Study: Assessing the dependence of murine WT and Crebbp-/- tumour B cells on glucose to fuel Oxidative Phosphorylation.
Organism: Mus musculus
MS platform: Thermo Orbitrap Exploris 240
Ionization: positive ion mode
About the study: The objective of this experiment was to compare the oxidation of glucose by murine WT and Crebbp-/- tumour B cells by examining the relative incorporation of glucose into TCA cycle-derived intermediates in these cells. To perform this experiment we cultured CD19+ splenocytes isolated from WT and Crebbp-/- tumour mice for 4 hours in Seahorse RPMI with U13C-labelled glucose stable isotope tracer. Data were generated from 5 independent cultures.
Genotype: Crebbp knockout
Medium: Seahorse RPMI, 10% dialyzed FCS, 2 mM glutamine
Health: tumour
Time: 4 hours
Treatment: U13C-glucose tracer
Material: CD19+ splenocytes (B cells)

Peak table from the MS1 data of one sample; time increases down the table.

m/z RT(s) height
339.170 371 5.6e4
98.071 372 5.0e5
101.071 372 2.5e5
503.124 372 1.3e5
182.085 372 8.1e4
349.994 372 6.6e4
72.081 372 5.5e4
425.179 373 2.1e5
486.281 373 9.1e4
401.195 373 7.4e4
405.172 373 6.4e4
425.188 373 6.2e4
243.149 373 5.6e4
197.154 373 5.4e4
182.081 374 4.6e5
292.036 374 2.7e5
323.175 374 2.0e5
474.144 374 8.6e4
536.140 374 7.6e4
505.120 374 6.7e4
291.069 374 6.3e4
302.139 374 5.8e4
315.159 375 4.6e5
146.081 375 4.2e5
294.033 376 8.6e4
869.155 376 6.5e4
237.185 377 5.3e4
85.076 378 5.6e5
103.087 378 5.2e5
212.108 378 1.5e5
434.039 378 1.2e5
335.128 378 6.9e4
337.125 378 5.8e4
193.095 379 1.6e5
393.169 379 1.6e5
229.122 379 1.1e5
253.180 379 5.3e4
122.081 380 9.2e5
177.043 380 2.9e5
722.017 380 7.9e4
113.107 380 5.5e4
212.089 381 6.3e5
316.069 381 7.6e4
289.139 381 5.8e4
164.143 381 4.7e5
333.169 382 4.7e5
212.077 382 9.8e4
212.115 382 6.8e4
176.092 382 6.3e4
175.123 383 7.3e5
212.139 383 1.1e5
212.053 383 1.0e5
165.055 384 6.7e5
136.076 384 1.9e5
123.044 384 7.6e4
269.248 384 6.7e4
147.044 385 7.3e4
204.123 386 2.2e5
876.071 386 1.2e5
180.102 386 6.8e4
212.125 386 5.8e4
79.230 387 2.1e5
79.452 388 2.1e5
162.103 388 1.1e5
871.079 388 8.3e4
365.550 388 8.0e4
104.071 389 1.1e6
147.092 389 4.7e5
875.072 389 1.5e5
786.165 389 1.1e5
163.110 390 3.3e5
79.008 390 2.5e5
872.077 390 1.3e5
468.390 390 6.3e4
122.081 391 9.8e5
103.039 391 5.8e5
118.123 391 5.6e4
102.091 392 2.7e5
605.063 392 2.7e5
215.094 392 1.6e5
162.104 392 1.4e5
162.122 392 1.4e5
162.101 392 8.7e4
877.070 392 8.2e4
366.549 392 6.2e4
146.118 392 9.6e5
162.108 392 5.8e5
198.089 392 4.6e5
555.056 392 2.3e5
162.118 392 2.1e5
556.054 392 1.6e5
656.070 392 1.4e5
162.083 392 1.2e5
337.051 392 9.5e4
79.896 392 6.7e4
554.057 393 3.5e5
551.062 393 2.7e5
419.552 393 2.0e5
550.063 393 1.8e5
450.048 393 1.3e5
